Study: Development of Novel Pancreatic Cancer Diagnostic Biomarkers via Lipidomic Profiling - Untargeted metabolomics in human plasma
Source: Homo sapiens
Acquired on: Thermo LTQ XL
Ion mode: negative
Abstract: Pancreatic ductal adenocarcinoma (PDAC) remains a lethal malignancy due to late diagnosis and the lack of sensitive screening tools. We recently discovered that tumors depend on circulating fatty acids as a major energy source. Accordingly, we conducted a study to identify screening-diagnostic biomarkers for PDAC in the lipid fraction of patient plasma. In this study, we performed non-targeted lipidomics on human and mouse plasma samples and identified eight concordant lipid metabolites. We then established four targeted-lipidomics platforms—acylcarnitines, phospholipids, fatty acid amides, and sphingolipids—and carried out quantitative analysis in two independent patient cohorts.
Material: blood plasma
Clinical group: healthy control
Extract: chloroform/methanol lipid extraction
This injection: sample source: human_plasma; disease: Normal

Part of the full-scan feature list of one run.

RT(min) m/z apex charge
11.15 384.933 6.7e4 -
11.15 452.921 2.4e4 -
11.15 306.918 1.6e4 -
11.15 249.963 1.4e4 -
11.15 242.942 1.2e4 -
11.22 692.616 1.7e4 -
11.38 845.670 5.2e4 1
11.38 218.971 1.4e4 -
11.39 172.966 1.0e4 -
11.41 139.007 1.1e4 -
11.86 680.617 3.9e4 1
12.12 102.957 4.3e4 -
12.18 316.946 2.6e5 -
12.18 384.934 1.1e5 -
12.18 452.921 5.0e4 -
12.18 238.931 3.5e4 -
12.18 306.918 2.9e4 -
12.18 242.943 2.1e4 -
12.18 249.963 2.0e4 -
12.18 170.944 1.7e4 -
12.43 172.966 1.2e4 -
12.47 927.673 1.1e4 -
12.48 859.686 5.9e4 1
12.50 110.984 2.9e4 -
12.51 694.632 1.1e4 -
12.65 218.971 2.7e4 -
13.04 694.631 9.3e4 1
13.37 110.984 1.2e4 -
13.63 113.989 2.8e4 -
13.63 157.011 2.4e4 -
13.63 104.954 2.1e4 -
13.63 110.984 1.9e4 -
14.01 104.954 1.5e4 -
14.82 310.930 1.5e4 -
14.82 520.907 1.5e4 -
14.95 157.011 1.6e4 -
15.11 520.907 1.6e4 -
15.23 310.930 1.6e4 -
15.84 310.929 2.3e4 -
15.84 374.905 2.1e4 -
15.98 310.930 1.6e4 -
16.20 157.011 1.6e4 -
16.47 310.930 1.8e4 -
16.70 520.907 1.5e4 -
17.00 306.917 4.5e4 -
17.00 170.944 2.3e4 -
17.00 374.905 2.0e4 -
17.05 139.007 2.4e4 -
17.26 343.993 2.3e4 -
17.46 316.946 4.4e5 -
17.46 384.933 2.1e5 -
17.46 452.921 8.4e4 -
17.46 113.989 4.0e4 -
17.55 226.965 1.3e5 -
17.55 294.952 6.5e4 -
17.56 158.978 1.8e5 -
17.56 304.913 4.8e4 -
17.59 128.975 8.0e4 -
17.75 343.993 5.1e4 -
17.75 178.957 4.0e4 -
17.79 218.971 4.1e4 -
18.11 91.004 1.2e5 -
18.18 89.024 5.2e4 -
18.43 89.024 5.1e4 -
18.56 306.918 6.2e4 -
18.58 91.004 3.0e5 -
18.58 104.954 7.2e4 -
18.58 96.960 7.0e4 -
18.58 170.944 5.3e4 -
18.82 89.024 7.0e4 -
19.12 96.960 5.8e4 -
19.13 89.024 7.0e4 -
19.23 113.989 4.3e4 -
19.28 91.004 3.3e5 -
19.28 96.960 6.9e4 -
19.28 104.954 6.3e4 -
19.39 96.960 5.3e4 -
19.43 104.954 5.4e4 -
19.70 91.004 2.1e5 -
19.70 96.960 6.4e4 -
19.71 89.024 6.9e4 -
19.71 104.954 6.0e4 -
19.77 306.918 5.0e4 -
